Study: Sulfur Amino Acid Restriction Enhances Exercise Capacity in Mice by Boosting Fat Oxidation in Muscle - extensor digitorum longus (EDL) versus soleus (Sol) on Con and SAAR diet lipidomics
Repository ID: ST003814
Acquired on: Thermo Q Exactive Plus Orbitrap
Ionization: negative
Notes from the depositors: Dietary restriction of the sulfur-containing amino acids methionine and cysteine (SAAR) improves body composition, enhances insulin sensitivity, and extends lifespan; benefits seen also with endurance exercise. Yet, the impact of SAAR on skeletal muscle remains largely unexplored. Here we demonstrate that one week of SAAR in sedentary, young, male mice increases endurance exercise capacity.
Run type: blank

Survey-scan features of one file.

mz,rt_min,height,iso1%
232.976,5.57,4.6e6,6
341.109,5.57,3.8e5,-
268.942,5.57,3.6e5,-
230.980,5.57,2.9e5,-
231.979,5.57,1.8e5,-
226.932,5.57,1.5e5,-
315.949,5.57,1.4e5,-
222.028,5.57,1.2e5,-
215.010,5.57,1.1e5,-
263.072,5.57,8.1e4,-
286.899,5.57,7.2e4,-
217.039,5.60,1.2e5,-
201.802,5.68,1.0e5,-
435.203,6.06,9.1e5,25
411.158,6.09,9.2e4,25
477.234,6.11,1.4e5,26
298.943,6.11,9.0e4,-
280.983,6.11,6.5e4,-
242.176,6.16,1.4e6,14
477.214,6.31,8.8e4,-
213.150,6.41,7.8e5,14
299.187,6.41,1.7e5,18
461.204,6.43,1.7e5,22
373.187,6.43,7.3e4,22
493.230,6.46,2.6e5,24
257.819,6.48,1.9e6,-
221.843,6.48,6.1e5,-
256.822,6.48,1.4e5,-
258.819,6.48,1.4e5,-
261.813,6.48,9.2e4,-
217.850,6.48,6.7e4,-
491.250,6.48,6.6e4,24
255.823,6.51,2.0e6,-
219.846,6.51,9.4e5,-
259.816,6.51,6.4e5,-
229.145,6.51,2.2e5,13
253.827,6.51,1.3e5,-
223.840,6.51,1.1e5,-
297.823,6.51,1.1e5,-
220.845,6.51,6.9e4,-
317.831,6.53,1.3e5,-
535.277,6.53,1.1e5,29
209.155,6.58,3.3e5,13
253.145,6.58,1.8e5,17
315.182,6.58,7.4e4,-
325.166,6.58,5.9e4,-
215.165,6.61,1.4e5,18
269.176,6.61,9.0e4,18
299.820,6.61,8.0e4,-
549.292,6.61,6.0e4,30
315.834,6.63,1.7e5,-
453.169,6.63,1.3e5,27
533.297,6.63,6.4e4,28
281.176,6.66,9.4e4,-
313.203,6.66,5.9e4,-
273.063,6.71,8.5e4,-
270.208,6.76,9.0e4,-
657.444,6.78,1.2e5,42
453.205,6.78,1.1e5,31
285.063,6.78,6.9e4,-
477.250,6.80,1.2e6,30
243.160,6.80,5.8e5,14
283.192,6.83,2.9e5,17
301.202,6.83,1.1e5,-
327.218,6.83,1.1e5,-
223.029,6.85,2.6e6,2
239.060,6.85,6.0e5,-
224.028,6.85,3.5e5,8
240.059,6.85,9.3e4,-
241.057,6.85,6.6e4,-
229.181,6.88,1.1e5,17
719.345,6.90,1.9e5,45
315.218,6.92,8.4e4,20
325.202,6.95,7.1e4,-
251.129,6.95,6.5e4,-
715.486,6.97,1.6e5,36
422.328,6.97,9.7e4,24
297.207,6.97,7.7e4,-
237.150,6.97,6.8e4,-
775.372,6.97,6.3e4,46
525.250,7.02,1.6e6,32
227.166,7.02,2.6e5,15
501.205,7.02,1.9e5,33
343.213,7.02,9.0e4,-
367.249,7.02,5.9e4,-
416.022,7.05,2.0e6,10
257.176,7.05,2.7e5,14
339.218,7.05,8.6e4,24
460.029,7.05,6.3e4,-
279.160,7.07,2.2e5,20
341.234,7.07,2.1e5,21
239.129,7.07,1.7e5,15
329.234,7.12,1.1e5,19
207.139,7.14,7.9e5,14
243.197,7.14,1.3e5,15
307.159,7.14,9.9e4,-
343.261,7.14,6.7e4,-
293.176,7.17,2.8e6,18
221.155,7.17,4.8e5,16
401.302,7.17,3.5e5,22
